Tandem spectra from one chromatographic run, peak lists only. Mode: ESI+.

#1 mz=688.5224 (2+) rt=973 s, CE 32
# major (over 50%)
172.6117 / 264.6776 / 313.2746 / 417.6070 / 714.5707

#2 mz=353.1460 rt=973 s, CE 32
# major (over 50%)
68.0602 / 204.8367 / 288.2008

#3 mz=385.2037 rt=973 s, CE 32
# major (over 50%)
146.9739 / 329.1775
# moderate (15 to 50%)
309.1473 / 311.1667 / 347.1855
# minor (up to 15%)
57.0701 / 80.9482 / 95.0857 / 100.1126 / 128.9627 / 160.9900 / 164.9849 / 181.0717 / 184.9902 / 216.8961 / 266.9850 / 307.1381 / 311.2928 / 327.1661 / 337.1851 / 343.1957 / 367.2000

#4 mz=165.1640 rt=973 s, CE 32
# major (over 50%)
88.9685 / 104.9635 / 132.9584
# moderate (15 to 50%)
56.9425 / 72.9372 / 74.9529 / 86.9529 / 100.9319 / 118.9427 / 150.9692
# minor (up to 15%)
88.9326 / 89.9401 / 90.9478 / 101.0084 / 102.9477 / 118.9786 / 119.0191 / 122.9738 / 136.9529

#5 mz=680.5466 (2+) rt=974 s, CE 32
# major (over 50%)
298.3108 / 680.5506
# minor (up to 15%)
102.0913 / 104.1078 / 113.9579 / 134.2455 / 379.8897

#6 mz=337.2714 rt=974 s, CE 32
# major (over 50%)
202.8731 / 218.8675 / 220.8845 / 290.9638 / 308.9785
# moderate (15 to 50%)
67.9354 / 99.0633 / 201.8673 / 208.8870 / 219.8760 / 234.8999
# minor (up to 15%)
84.9380 / 190.8735 / 203.8772 / 216.8908 / 242.9052 / 248.8811 / 258.8654 / 272.9527 / 305.2473 / 308.9069 / 322.9173

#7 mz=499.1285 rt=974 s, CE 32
# major (over 50%)
499.1280
# minor (up to 15%)
60.0445 / 62.9061 / 80.9480 / 242.2466 / 256.2652 / 282.2787 / 300.2885 / 302.7874 / 312.7572 / 349.2184 / 437.2371 / 452.8924

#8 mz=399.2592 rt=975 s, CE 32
# major (over 50%)
161.0299
# minor (up to 15%)
67.5117 / 73.8645 / 112.7022

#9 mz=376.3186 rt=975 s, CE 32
# major (over 50%)
73.0602 / 86.0014 / 296.9490

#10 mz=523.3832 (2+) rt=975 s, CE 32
# major (over 50%)
104.1071 / 184.0735
# minor (up to 15%)
86.0965 / 125.0000 / 341.3053 / 506.3613

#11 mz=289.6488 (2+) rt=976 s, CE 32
# major (over 50%)
106.0862 / 256.0026
# moderate (15 to 50%)
57.0704 / 70.0653 / 71.0856 / 85.1012 / 86.0964 / 88.0756 / 95.0849 / 104.1075 / 107.0895 / 149.5490 / 156.5185 / 196.9297 / 232.1082 / 237.9914 / 240.0963 / 271.2848 / 289.6481 / 312.0303 / 330.0396
# minor (up to 15%)
97.1007

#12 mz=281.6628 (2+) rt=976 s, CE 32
# major (over 50%)
148.5322 / 157.5376 / 281.6624
# moderate (15 to 50%)
104.1071 / 112.9912 / 129.5246 / 164.5453 / 184.0733 / 250.1777 / 272.6581
# minor (up to 15%)
56.9649 / 57.0701 / 71.0854 / 86.0966 / 120.5193 / 149.0336 / 240.1006 / 273.1609 / 290.6656 / 296.0557 / 323.2245 / 341.2343

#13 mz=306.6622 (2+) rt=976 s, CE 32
# major (over 50%)
57.0702 / 71.0857 / 95.0858 / 240.0998 / 256.0199 / 259.0016 / 314.0294 / 315.0275
# moderate (15 to 50%)
81.0700 / 85.1015 / 86.0959 / 97.1013 / 104.1071 / 109.1015 / 158.0181 / 184.0735 / 186.0312 / 290.1487 / 312.0250 / 330.0318 / 332.0376 / 333.0393

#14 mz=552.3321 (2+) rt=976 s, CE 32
# major (over 50%)
104.1071 / 184.0735
# moderate (15 to 50%)
86.0965 / 282.0047 / 506.3626 / 507.3659 / 524.3978 / 552.3293 / 580.2911
# minor (up to 15%)
105.1109 / 125.0004 / 185.0776 / 256.0286 / 258.0027 / 314.0315 / 522.2672 / 523.2638 / 524.2305 / 525.2606 / 525.3884 / 579.3002 / 581.2941

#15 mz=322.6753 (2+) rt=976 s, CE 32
# major (over 50%)
240.0998 / 314.0299
# moderate (15 to 50%)
57.0702 / 71.0857 / 85.1013 / 95.0857 / 208.8836 / 256.0250 / 258.0032 / 290.6496 / 308.9349 / 315.0301 / 332.0400
# minor (up to 15%)
81.0702 / 97.1014 / 104.1072 / 109.1014 / 185.5318 / 190.8732 / 291.1483 / 299.6550 / 312.0175

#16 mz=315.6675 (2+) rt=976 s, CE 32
# major (over 50%)
88.0757 / 106.0864
# moderate (15 to 50%)
57.0703 / 71.0855 / 85.1012 / 298.3125
# minor (up to 15%)
70.0652 / 74.0602 / 79.0742 / 79.0853 / 86.0962 / 102.0912 / 104.1074 / 134.0817 / 255.9526 / 256.2606 / 258.0209 / 259.0031 / 260.0015

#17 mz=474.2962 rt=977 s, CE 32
# major (over 50%)
431.2496 / 474.3019
# moderate (15 to 50%)
176.9934 / 209.6511 / 212.4110
# minor (up to 15%)
50.6300 / 60.3599

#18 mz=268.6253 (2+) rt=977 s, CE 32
# major (over 50%)
213.9565
# moderate (15 to 50%)
57.0701 / 71.0856 / 85.1014 / 95.0863 / 109.1014 / 195.9465 / 211.9607 / 212.9588 / 226.9412
# minor (up to 15%)
67.0544 / 69.0701 / 81.0696 / 83.0856 / 97.1022 / 108.9592 / 140.8669 / 194.9489 / 199.8899 / 200.8962 / 222.9536 / 479.2621

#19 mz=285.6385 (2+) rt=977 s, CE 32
# major (over 50%)
213.9542 / 215.9568 / 216.9544 / 271.9835 / 272.9815
# moderate (15 to 50%)
57.0701 / 71.0855 / 81.0698 / 85.1013 / 95.0857 / 97.1017 / 109.1022 / 195.9468 / 214.9375 / 226.9380 / 269.9803
# minor (up to 15%)
67.0545 / 69.0699 / 83.0852 / 123.1168 / 185.9464 / 270.9867

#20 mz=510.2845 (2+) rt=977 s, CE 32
# major (over 50%)
271.9831 / 341.3052 / 538.2444
# moderate (15 to 50%)
213.9459 / 215.9568 / 216.9549 / 269.9769 / 272.9813 / 342.3091 / 539.2452
# minor (up to 15%)
71.0858 / 228.9416 / 253.9725 / 306.9058 / 310.3116 / 351.9488 / 362.9341 / 464.3175 / 482.3286 / 536.2384 / 537.2495 / 896.4557

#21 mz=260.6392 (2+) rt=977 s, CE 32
# major (over 50%)
136.9314 / 477.2298
# moderate (15 to 50%)
154.9421 / 192.9581 / 201.8648 / 210.9690 / 213.9605 / 216.0413 / 217.0376 / 219.8754 / 220.8823 / 228.9429 / 246.0537 / 246.9514 / 247.0491 / 459.2198 / 478.2331
# minor (up to 15%)
168.9256 / 185.9280 / 202.8740 / 218.8703 / 491.2516

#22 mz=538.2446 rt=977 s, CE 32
# major (over 50%)
271.9830
# moderate (15 to 50%)
213.9409 / 215.9568 / 538.2426
# minor (up to 15%)
62.0604 / 100.0757 / 184.0735 / 185.9464 / 210.9307 / 216.9551 / 228.9408 / 241.9732 / 243.9266 / 253.9713 / 269.9677 / 272.9803 / 341.3052

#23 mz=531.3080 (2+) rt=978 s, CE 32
# major (over 50%)
104.1071 / 184.0736 / 271.9832
# moderate (15 to 50%)
213.9504 / 215.9569 / 269.9773 / 341.3064 / 506.3577 / 524.3712 / 538.2472 / 539.2437
# minor (up to 15%)
86.0965 / 105.1109 / 125.0006 / 185.0787 / 216.9552 / 272.9815 / 500.2268 / 507.3660 / 525.3683 / 536.2407 / 537.2478

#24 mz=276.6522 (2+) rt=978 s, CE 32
# major (over 50%)
477.2294
# moderate (15 to 50%)
72.9372 / 136.9310 / 154.9430 / 192.9583 / 208.8837 / 210.9682 / 235.1696 / 459.2221 / 478.2360
# minor (up to 15%)
147.9911 / 172.9528 / 190.8733 / 206.8685 / 217.9363 / 219.9510 / 220.8813 / 224.8781 / 228.9801 / 236.8801 / 260.6381 / 421.2064

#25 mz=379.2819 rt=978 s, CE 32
# major (over 50%)
379.2817

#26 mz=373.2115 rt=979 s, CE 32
# major (over 50%)
373.2096
# minor (up to 15%)
80.9473 / 283.2623 / 284.2652 / 302.7716 / 306.9466 / 324.9497

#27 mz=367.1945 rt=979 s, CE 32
# major (over 50%)
56.9651
# moderate (15 to 50%)
67.0546 / 69.0691 / 71.9517 / 80.9474 / 81.0690 / 83.0843 / 95.0850 / 97.0999 / 98.9741 / 105.0008 / 109.0995 / 151.0052 / 191.0365 / 194.9977 / 209.0479 / 235.0291 / 249.0187 / 271.0614 / 335.1646 / 338.9292 / 349.1527

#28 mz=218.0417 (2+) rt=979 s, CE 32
# major (over 50%)
129.0913 / 160.9891
# moderate (15 to 50%)
144.9586 / 145.0493 / 151.9926 / 166.0089
# minor (up to 15%)
83.9298 / 85.9452 / 99.0799 / 100.0838 / 100.1115 / 114.9480 / 117.9348 / 118.9428 / 130.9799 / 132.9585 / 133.9833 / 146.9738 / 173.0096 / 190.0220 / 203.9709 / 204.0070

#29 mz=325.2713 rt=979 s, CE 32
# major (over 50%)
325.2733
# moderate (15 to 50%)
220.8841
# minor (up to 15%)
67.9351 / 80.9482 / 84.9381 / 102.9485 / 145.9665 / 201.8671 / 202.8737 / 203.8796 / 218.8685 / 219.8752 / 221.8829 / 230.8762 / 242.9076 / 272.9524 / 278.9422 / 290.9633 / 296.9537 / 297.9556 / 308.9736 / 314.9636

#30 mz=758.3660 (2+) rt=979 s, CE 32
# major (over 50%)
598.8915
# moderate (15 to 50%)
439.9153 / 596.8972 / 599.8915 / 917.8520
# minor (up to 15%)
184.0732 / 291.8058 / 307.8021 / 405.8720 / 435.9219 / 437.9227 / 440.9178 / 453.9258 / 584.8995 / 594.8944 / 597.9017 / 600.8915 / 612.8934 / 613.9016 / 755.8682 / 916.8402 / 918.8419

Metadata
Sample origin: Homo sapiens
Mass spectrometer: Thermo Q Exactive HF-X Orbitrap
Sample: clinical group: low semen quality; material: seminal plasma; birth outcome: Live birth; seminal quality: LSQ; chromatography: Reversed phase; Acquity UPLC HSS T3 C18 (100 x 2.1mm, 1.8um)
Data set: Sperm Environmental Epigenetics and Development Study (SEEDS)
